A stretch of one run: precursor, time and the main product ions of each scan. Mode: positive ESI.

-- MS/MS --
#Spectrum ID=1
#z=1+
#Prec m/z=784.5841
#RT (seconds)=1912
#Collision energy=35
mz;Rel. Int.
387.290;213
442.936;325
445.127;222
502.571;463
504.492;533
520.260;999
521.483;619
600.931;198
631.381;335
643.651;195
720.278;246
730.253;289
752.457;414
766.940;331

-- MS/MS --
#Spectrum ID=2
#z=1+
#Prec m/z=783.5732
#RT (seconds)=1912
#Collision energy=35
mz;Rel. Int.
414.894;122
502.196;999
503.289;455
520.512;188
522.384;138
528.882;79
531.065;107
621.384;85
631.448;162
698.210;140
709.208;527
736.295;82
752.174;186
765.178;88

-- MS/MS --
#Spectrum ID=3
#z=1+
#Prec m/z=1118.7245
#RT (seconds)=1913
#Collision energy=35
mz;Rel. Int.
314.164;473
662.134;999
837.872;234
870.186;395
1025.339;445
1043.868;208

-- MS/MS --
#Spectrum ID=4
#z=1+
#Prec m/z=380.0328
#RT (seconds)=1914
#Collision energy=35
mz;Rel. Int.
311.969;999

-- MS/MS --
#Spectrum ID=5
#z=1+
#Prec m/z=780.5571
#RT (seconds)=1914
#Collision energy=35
mz;Rel. Int.
406.456;171
442.907;99
492.425;141
500.510;999
502.210;158
518.333;661
520.547;281
682.433;489
697.523;128
721.280;512
724.659;193
731.640;237
754.183;264
763.048;305

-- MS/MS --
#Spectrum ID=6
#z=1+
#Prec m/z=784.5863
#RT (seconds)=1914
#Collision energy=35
mz;Rel. Int.
502.326;391
503.261;528
504.134;999
504.987;79
520.471;715
522.343;204
523.334;102
599.410;168
600.998;239
601.626;199
670.635;86
699.228;85
754.542;173
766.262;103

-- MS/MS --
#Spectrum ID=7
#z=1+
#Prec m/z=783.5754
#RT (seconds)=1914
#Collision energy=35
mz;Rel. Int.
309.946;121
428.069;445
456.415;130
472.318;277
502.313;605
503.434;999
520.517;688
521.406;550
569.305;84
602.862;162
609.299;61
699.961;195
765.169;85
766.218;144

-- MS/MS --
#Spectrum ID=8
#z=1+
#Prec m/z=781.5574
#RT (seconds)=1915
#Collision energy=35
mz;Rel. Int.
475.271;366
500.312;548
502.522;365
503.516;444
519.437;427
521.347;999
549.003;921
569.261;772
599.068;591
683.610;634
699.723;696
722.569;759
755.301;625
763.354;725

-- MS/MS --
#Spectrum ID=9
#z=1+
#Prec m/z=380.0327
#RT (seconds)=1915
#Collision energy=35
mz;Rel. Int.
311.935;999

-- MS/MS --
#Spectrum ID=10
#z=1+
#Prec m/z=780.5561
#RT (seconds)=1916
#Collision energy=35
mz;Rel. Int.
500.303;999
502.424;880
520.557;722
597.576;343
691.533;243
697.591;281
712.430;162
718.704;258
719.902;480
721.238;258
739.575;166
753.457;193
762.577;585
763.652;150

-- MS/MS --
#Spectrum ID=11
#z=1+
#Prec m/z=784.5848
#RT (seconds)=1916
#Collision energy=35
mz;Rel. Int.
350.108;209
502.432;999
503.421;282
504.440;480
520.191;679
521.198;355
601.467;322
620.182;158
643.456;271
692.551;192
700.487;180
737.348;154
738.322;165
761.572;255

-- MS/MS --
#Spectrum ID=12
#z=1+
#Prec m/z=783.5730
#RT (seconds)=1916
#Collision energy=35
mz;Rel. Int.
308.813;76
374.214;182
502.551;507
503.356;999
520.355;834
521.368;475
559.201;70
599.342;192
600.242;212
618.593;124
642.853;140
725.478;191
739.391;105
750.867;193

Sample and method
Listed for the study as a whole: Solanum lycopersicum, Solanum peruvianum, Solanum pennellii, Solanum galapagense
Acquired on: LTQ-FT (Thermo Fisher Scientific)
This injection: cultivar: Furikoma; tissue: fruit; organism: Solanum lycopersicum
Project: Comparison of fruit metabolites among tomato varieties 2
